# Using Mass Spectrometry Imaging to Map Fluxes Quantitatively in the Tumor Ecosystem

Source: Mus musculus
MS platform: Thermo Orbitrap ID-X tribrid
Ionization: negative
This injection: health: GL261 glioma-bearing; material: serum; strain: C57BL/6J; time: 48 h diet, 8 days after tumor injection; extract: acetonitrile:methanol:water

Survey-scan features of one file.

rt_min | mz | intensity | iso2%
9.63 | 284.270 | 9.5e3 | -
9.63 | 116.929 | 5.8e3 | -
9.63 | 393.880 | 2.6e3 | -
9.67 | 78.961 | 8.5e3 | -
9.67 | 461.867 | 5.9e3 | -
9.67 | 350.934 | 5.5e3 | -
9.67 | 94.982 | 5.4e3 | -
9.67 | 557.836 | 3.1e3 | -
9.67 | 470.857 | 2.7e3 | -
9.67 | 275.882 | 2.6e3 | -
9.71 | 288.901 | 5.3e3 | -
9.74 | 112.938 | 1.2e5 | -
9.74 | 156.950 | 2.9e4 | -
9.74 | 288.904 | 4.2e3 | -
9.74 | 114.933 | 4.1e3 | -
9.74 | 194.908 | 2.5e3 | -
9.78 | 254.982 | 1.0e4 | -
9.78 | 261.002 | 4.8e3 | -
9.78 | 234.928 | 3.4e3 | -
9.78 | 138.937 | 2.8e3 | -
9.82 | 254.984 | 8.7e3 | -
9.82 | 194.906 | 4.0e3 | -
9.85 | 241.002 | 3.5e3 | -
9.85 | 336.870 | 2.7e3 | -
9.85 | 358.838 | 2.7e3 | -
9.89 | 284.270 | 9.1e3 | -
9.89 | 96.962 | 5.5e3 | -
9.93 | 255.228 | 2.9e3 | -
9.93 | 236.920 | 2.8e3 | -
9.93 | 143.109 | 2.5e3 | -
9.93 | 570.828 | 2.5e3 | -
9.97 | 135.972 | 1.4e5 | -
9.97 | 174.961 | 3.8e4 | -
9.97 | 156.950 | 3.4e4 | -
9.97 | 78.960 | 1.8e4 | -
9.97 | 116.072 | 9.7e3 | -
9.97 | 89.026 | 9.2e3 | -
9.97 | 255.241 | 4.4e3 | -
9.97 | 95.981 | 3.1e3 | -
9.97 | 548.855 | 2.9e3 | -
9.97 | 201.136 | 2.7e3 | -
10.00 | 328.838 | 4.8e3 | -
10.04 | 327.840 | 3.8e4 | -
10.04 | 174.953 | 2.5e4 | -
10.04 | 156.944 | 1.2e4 | -
10.04 | 415.822 | 5.6e3 | -
10.04 | 434.834 | 4.7e3 | -
10.04 | 328.343 | 3.5e3 | -
10.08 | 336.845 | 6.2e3 | -
10.08 | 327.341 | 5.0e3 | -
10.08 | 95.952 | 4.7e3 | -
10.08 | 503.806 | 2.7e3 | -
10.08 | 326.869 | 2.7e3 | -
10.08 | 103.042 | 2.6e3 | -
10.11 | 196.976 | 4.7e3 | -
10.11 | 328.340 | 4.5e3 | -
10.11 | 332.337 | 4.1e3 | -
10.11 | 654.885 | 4.1e3 | -
10.11 | 218.224 | 2.8e3 | -
10.11 | 157.951 | 2.6e3 | -
10.11 | 824.787 | 2.5e3 | -
10.15 | 572.813 | 1.4e4 | -
10.15 | 405.843 | 3.4e3 | -
10.23 | 103.040 | 1.4e5 | -
10.23 | 608.885 | 7.1e3 | -
10.23 | 350.909 | 6.3e3 | -
10.23 | 584.939 | 4.7e3 | -
10.23 | 742.866 | 4.0e3 | -
10.23 | 98.956 | 3.5e3 | -
10.23 | 571.831 | 2.6e3 | -
10.26 | 238.987 | 2.2e4 | -
10.26 | 327.842 | 1.2e4 | -
10.26 | 105.937 | 7.5e3 | -
10.26 | 328.841 | 4.0e3 | -
10.26 | 107.935 | 3.9e3 | -
10.26 | 68.996 | 3.8e3 | -
10.26 | 87.009 | 2.7e3 | -
10.30 | 560.840 | 6.8e3 | -
10.30 | 564.842 | 5.1e3 | -
10.30 | 255.226 | 4.4e3 | -
10.30 | 331.343 | 2.9e3 | -
10.30 | 450.880 | 2.5e3 | -
10.34 | 116.928 | 7.7e3 | -
10.34 | 350.934 | 5.4e3 | -
10.34 | 332.340 | 3.6e3 | -
10.34 | 430.994 | 3.0e3 | -
10.34 | 95.953 | 2.6e3 | -
10.34 | 158.079 | 2.5e3 | -
10.37 | 91.031 | 1.2e4 | -
10.37 | 472.858 | 3.3e3 | -
10.41 | 96.977 | 3.0e3 | -
10.41 | 632.781 | 3.0e3 | -
10.41 | 138.937 | 2.5e3 | -
10.45 | 337.820 | 5.9e4 | -
10.45 | 174.961 | 3.1e4 | -
10.45 | 156.950 | 2.9e4 | -
10.45 | 338.319 | 1.2e4 | -
10.45 | 337.321 | 1.2e4 | -
10.45 | 336.822 | 1.1e4 | -
10.45 | 338.817 | 7.7e3 | -
10.45 | 330.911 | 6.0e3 | -
10.45 | 96.962 | 4.4e3 | -
10.45 | 255.241 | 4.2e3 | -
10.45 | 425.802 | 3.8e3 | -
10.45 | 91.023 | 3.8e3 | -
10.45 | 227.877 | 2.8e3 | -
10.45 | 227.875 | 2.5e3 | -
10.49 | 341.319 | 2.6e4 | -
10.49 | 342.817 | 1.5e4 | -
10.49 | 274.884 | 1.3e4 | -
10.49 | 94.982 | 5.8e3 | -
10.49 | 91.024 | 5.1e3 | -
10.49 | 429.801 | 3.7e3 | -
10.49 | 429.301 | 3.6e3 | -
10.49 | 346.825 | 3.3e3 | -
10.52 | 91.031 | 1.2e4 | -
10.52 | 343.315 | 1.1e4 | -
10.52 | 430.298 | 9.4e3 | -
10.52 | 338.322 | 6.9e3 | -
10.56 | 255.226 | 4.2e3 | -
10.56 | 129.092 | 3.7e3 | -
10.56 | 353.308 | 3.2e3 | -
10.56 | 340.320 | 3.0e3 | -
10.56 | 703.876 | 2.9e3 | -
10.56 | 118.942 | 2.7e3 | -
10.60 | 135.972 | 1.3e5 | -
10.60 | 603.921 | 3.5e3 | -
10.60 | 131.083 | 2.7e3 | -
10.63 | 357.025 | 1.3e4 | -
10.63 | 658.976 | 5.1e3 | -
10.63 | 604.905 | 4.5e3 | -
10.63 | 329.028 | 3.9e3 | -
10.63 | 131.082 | 3.2e3 | -
10.67 | 174.953 | 2.1e4 | -
10.67 | 118.993 | 6.1e3 | -
10.67 | 680.913 | 3.3e3 | -
10.67 | 691.904 | 2.6e3 | -
10.71 | 174.961 | 3.0e4 | -
10.71 | 156.949 | 2.8e4 | -
10.71 | 125.900 | 1.1e4 | -
10.71 | 123.903 | 9.5e3 | -
10.75 | 317.863 | 9.1e3 | -
10.75 | 312.901 | 6.2e3 | -
10.78 | 171.104 | 6.1e3 | -
10.78 | 94.982 | 6.1e3 | -
10.82 | 746.814 | 7.1e3 | -
10.82 | 80.965 | 5.5e3 | -
10.86 | 227.204 | 1.3e4 | -
10.86 | 636.849 | 5.6e3 | -
10.86 | 556.853 | 3.1e3 | -
10.86 | 92.022 | 3.0e3 | -
10.86 | 559.858 | 2.7e3 | -
10.89 | 648.822 | 4.9e3 | -
10.89 | 450.880 | 3.2e3 | -
10.89 | 88.041 | 3.1e3 | -
10.89 | 765.832 | 2.7e3 | -
10.89 | 550.872 | 2.7e3 | -
10.93 | 724.832 | 1.7e4 | -
10.93 | 175.933 | 7.6e3 | -
10.93 | 341.821 | 3.6e3 | -
10.93 | 281.934 | 2.8e3 | -
10.93 | 95.976 | 2.7e3 | -
10.93 | 78.961 | 2.6e3 | -
10.97 | 666.859 | 6.2e3 | -
10.97 | 461.870 | 4.6e3 | -
10.97 | 255.227 | 3.7e3 | -
10.97 | 175.934 | 3.5e3 | -
10.97 | 79.958 | 3.3e3 | -
10.97 | 294.893 | 3.2e3 | -
11.01 | 174.953 | 2.5e4 | -
11.01 | 156.943 | 1.6e4 | -
11.01 | 284.270 | 1.2e4 | -
11.01 | 318.858 | 9.5e3 | -
11.01 | 116.072 | 8.5e3 | -
11.01 | 318.860 | 7.3e3 | -
11.01 | 350.909 | 7.3e3 | -
11.01 | 343.317 | 3.1e3 | -
11.01 | 561.823 | 2.9e3 | -
11.01 | 95.953 | 2.9e3 | -
11.01 | 647.840 | 2.7e3 | -
11.01 | 351.314 | 2.6e3 | -
11.01 | 85.030 | 2.6e3 | -
11.01 | 281.936 | 2.5e3 | -
11.04 | 350.934 | 5.0e3 | -
11.04 | 96.962 | 4.3e3 | -
11.04 | 158.925 | 3.8e3 | -
11.08 | 754.840 | 5.4e3 | -
11.08 | 255.242 | 4.6e3 | -
11.08 | 537.877 | 4.2e3 | -
11.08 | 594.795 | 4.1e3 | -
11.12 | 327.843 | 6.2e3 | -
11.12 | 327.347 | 2.6e3 | -
11.12 | 311.171 | 2.5e3 | -
11.15 | 103.041 | 1.4e5 | -
11.15 | 255.226 | 4.8e3 | -
11.15 | 80.965 | 4.4e3 | -
11.15 | 404.126 | 3.5e3 | -
11.15 | 174.939 | 2.8e3 | -
11.15 | 541.844 | 2.8e3 | -
11.19 | 809.257 | 2.4e4 | -
11.19 | 539.169 | 6.1e3 | -
11.19 | 811.766 | 5.0e3 | -
11.19 | 118.993 | 4.5e3 | -
11.19 | 138.937 | 3.1e3 | -
11.23 | 78.961 | 9.1e3 | -
11.23 | 234.928 | 2.5e3 | -
11.26 | 216.927 | 1.6e4 | -
11.26 | 121.030 | 7.2e3 | -
11.26 | 610.929 | 7.0e3 | -
11.26 | 622.902 | 5.6e3 | -
11.26 | 687.921 | 4.3e3 | -
11.26 | 698.911 | 3.8e3 | -
11.30 | 91.031 | 1.7e4 | -
11.30 | 611.912 | 8.2e3 | -
11.30 | 710.885 | 4.9e3 | -
11.30 | 694.973 | 4.3e3 | -
11.30 | 534.920 | 4.1e3 | -
11.30 | 848.956 | 3.8e3 | -
11.30 | 596.982 | 3.1e3 | -
11.30 | 716.956 | 3.0e3 | -
11.34 | 130.088 | 2.7e4 | -
11.34 | 511.956 | 3.7e3 | -
11.34 | 696.951 | 3.2e3 | -
11.34 | 92.036 | 3.0e3 | -
11.34 | 192.025 | 2.5e3 | -
11.34 | 843.043 | 2.5e3 | -
11.37 | 103.040 | 1.5e5 | -
11.37 | 92.035 | 1.3e5 | -
11.37 | 672.992 | 3.6e4 | -
11.37 | 343.045 | 2.6e4 | -
11.37 | 365.027 | 5.3e3 | -
11.37 | 585.009 | 4.4e3 | -
11.37 | 665.115 | 4.2e3 | -
11.37 | 596.000 | 4.2e3 | -
11.37 | 696.936 | 3.7e3 | -
11.37 | 540.991 | 3.0e3 | -
11.37 | 841.078 | 2.9e3 | -
11.37 | 669.052 | 2.7e3 | -
11.41 | 760.974 | 3.5e3 | -
11.41 | 94.993 | 3.1e3 | -
11.41 | 343.032 | 3.1e3 | -
11.41 | 819.097 | 2.8e3 | -
11.45 | 76.970 | 5.5e4 | -
11.45 | 174.961 | 2.8e4 | -
11.45 | 317.863 | 8.6e3 | -
11.45 | 523.929 | 5.7e3 | -
11.45 | 80.966 | 5.7e3 | -
11.45 | 85.030 | 2.6e3 | -
11.48 | 599.939 | 5.1e3 | -
11.48 | 683.982 | 5.1e3 | -
11.48 | 522.947 | 4.0e3 | -
11.48 | 870.937 | 3.1e3 | -
11.48 | 185.118 | 2.9e3 | -
11.48 | 103.042 | 2.8e3 | -
11.52 | 91.031 | 1.6e4 | 12
11.52 | 252.936 | 9.4e3 | -
11.52 | 279.235 | 6.7e3 | -
11.52 | 699.895 | 3.3e3 | -
11.52 | 709.902 | 3.0e3 | -
11.52 | 621.921 | 2.9e3 | -
11.56 | 350.935 | 4.5e3 | -
11.60 | 91.024 | 5.7e3 | -
11.63 | 129.057 | 5.0e3 | -
11.67 | 173.105 | 4.5e4 | -
11.67 | 116.072 | 1.1e4 | -
11.67 | 105.047 | 3.4e3 | -
11.67 | 90.010 | 3.0e3 | -
11.71 | 92.035 | 1.3e5 | -
11.71 | 101.025 | 5.1e3 | -
11.71 | 255.226 | 4.8e3 | -
11.74 | 156.943 | 9.4e3 | -
11.74 | 171.104 | 7.5e3 | -
11.74 | 87.009 | 4.3e3 | -
11.74 | 350.912 | 3.6e3 | -
11.74 | 712.915 | 2.7e3 | -
11.74 | 91.040 | 2.6e3 | -
11.78 | 722.980 | 7.9e3 | -
11.78 | 548.979 | 2.7e3 | -
11.78 | 537.933 | 2.6e3 | -
11.82 | 131.083 | 9.6e4 | -
11.82 | 525.033 | 2.4e4 | -
11.82 | 700.998 | 1.5e4 | 9
11.82 | 547.015 | 7.2e3 | -
11.82 | 371.051 | 6.0e3 | -
11.82 | 255.242 | 4.6e3 | -
11.82 | 613.942 | 3.8e3 | -
11.82 | 95.981 | 3.4e3 | -
11.82 | 624.933 | 3.3e3 | -
11.82 | 724.944 | 2.6e3 | -
11.85 | 91.031 | 1.4e4 | -
11.85 | 91.024 | 5.5e3 | -
11.85 | 80.965 | 5.2e3 | -
11.85 | 135.046 | 3.9e3 | -
11.85 | 94.993 | 3.0e3 | -
11.85 | 625.915 | 2.7e3 | -
11.89 | 96.960 | 1.2e5 | -
11.89 | 156.950 | 2.8e4 | -
11.89 | 156.952 | 8.4e3 | -
11.89 | 636.907 | 2.6e3 | -
11.93 | 234.938 | 1.2e4 | -
11.93 | 350.934 | 4.3e3 | -
11.93 | 332.340 | 4.1e3 | -
11.93 | 343.316 | 2.7e3 | -
11.96 | 174.962 | 2.1e4 | -
11.96 | 78.961 | 9.2e3 | -
11.96 | 131.084 | 5.3e3 | -
11.96 | 158.127 | 4.7e3 | -
11.96 | 75.009 | 3.9e3 | -
11.96 | 174.110 | 3.8e3 | -
11.96 | 281.934 | 2.5e3 | -
12.00 | 89.026 | 1.0e4 | -
12.00 | 350.910 | 5.6e3 | -
12.00 | 88.040 | 4.4e3 | -
12.00 | 174.985 | 2.9e3 | -
12.04 | 156.942 | 1.3e4 | -
12.04 | 173.106 | 6.7e3 | -
12.04 | 527.889 | 4.4e3 | -
12.04 | 725.815 | 3.4e3 | -
12.04 | 586.824 | 2.6e3 | -
12.08 | 274.882 | 1.4e4 | -
12.08 | 227.203 | 1.2e4 | -
12.08 | 702.850 | 9.9e3 | -
12.08 | 637.834 | 4.5e3 | -
12.08 | 748.778 | 4.4e3 | -
12.08 | 96.970 | 3.5e3 | -
12.08 | 294.182 | 2.6e3 | -
12.08 | 115.077 | 2.5e3 | -
12.08 | 632.781 | 2.5e3 | -
12.11 | 272.925 | 9.6e4 | -
12.11 | 284.270 | 1.1e4 | -
12.11 | 118.993 | 7.3e3 | -
12.11 | 194.927 | 6.1e3 | -
12.11 | 625.859 | 4.3e3 | -
12.15 | 548.868 | 8.4e4 | -
12.15 | 174.953 | 2.0e4 | -
12.15 | 549.850 | 1.2e4 | -
12.15 | 174.951 | 8.8e3 | -
12.15 | 537.876 | 5.5e3 | -
12.15 | 350.909 | 4.9e3 | -
12.15 | 326.848 | 4.7e3 | -
12.15 | 655.869 | 4.7e3 | -
12.15 | 312.903 | 4.2e3 | -
12.15 | 626.842 | 3.4e3 | -
12.15 | 194.929 | 3.3e3 | -
12.15 | 472.858 | 2.8e3 | -
12.15 | 274.916 | 2.7e3 | -
12.15 | 156.955 | 2.6e3 | -
12.15 | 678.834 | 2.6e3 | -
12.19 | 214.938 | 9.4e3 | -
12.19 | 726.796 | 9.2e3 | -
12.19 | 174.949 | 4.1e3 | -
12.19 | 212.915 | 3.7e3 | -
12.19 | 753.859 | 2.5e3 | -
12.22 | 176.917 | 3.5e4 | -
12.22 | 654.886 | 6.1e3 | -
12.22 | 255.226 | 4.0e3 | -
12.22 | 178.912 | 2.5e3 | -
12.26 | 101.025 | 5.9e3 | -
12.26 | 150.002 | 4.3e3 | -
12.26 | 143.109 | 3.7e3 | -
12.26 | 236.920 | 3.4e3 | -
12.26 | 93.034 | 2.7e3 | -
12.30 | 176.918 | 1.1e4 | -
12.30 | 94.993 | 6.1e3 | -
12.30 | 743.851 | 3.2e3 | -
12.34 | 174.962 | 2.9e4 | -
12.34 | 156.950 | 2.7e4 | -
12.34 | 174.964 | 1.1e4 | -
12.34 | 608.885 | 8.7e3 | -
12.34 | 93.019 | 4.0e3 | -
12.34 | 174.967 | 3.7e3 | -
12.34 | 555.913 | 2.8e3 | -
12.37 | 125.900 | 1.4e4 | -
12.37 | 91.031 | 1.2e4 | -
12.37 | 388.868 | 4.0e3 | -
12.37 | 784.862 | 3.4e3 | -
12.37 | 326.868 | 3.1e3 | -
12.37 | 677.850 | 3.1e3 | -
12.37 | 282.254 | 2.6e3 | -
12.41 | 724.833 | 1.9e4 | -
12.41 | 666.860 | 6.9e3 | -
12.41 | 75.009 | 4.2e3 | -
12.41 | 185.154 | 3.9e3 | -
12.41 | 128.036 | 3.6e3 | -
12.41 | 770.760 | 2.6e3 | -
12.45 | 123.902 | 3.1e4 | -
12.45 | 255.242 | 4.9e3 | -
12.45 | 350.935 | 4.6e3 | -
12.45 | 643.895 | 4.0e3 | -
12.45 | 538.864 | 2.9e3 | -
12.48 | 92.035 | 1.3e5 | -
12.48 | 105.936 | 3.1e4 | -
12.48 | 572.813 | 1.3e4 | -
12.48 | 252.934 | 1.2e4 | -
12.48 | 107.934 | 7.9e3 | -
12.48 | 156.942 | 5.6e3 | -
12.48 | 212.835 | 2.6e3 | -
12.52 | 80.965 | 5.4e3 | -
12.56 | 174.959 | 2.2e4 | -
12.56 | 414.859 | 1.2e4 | -
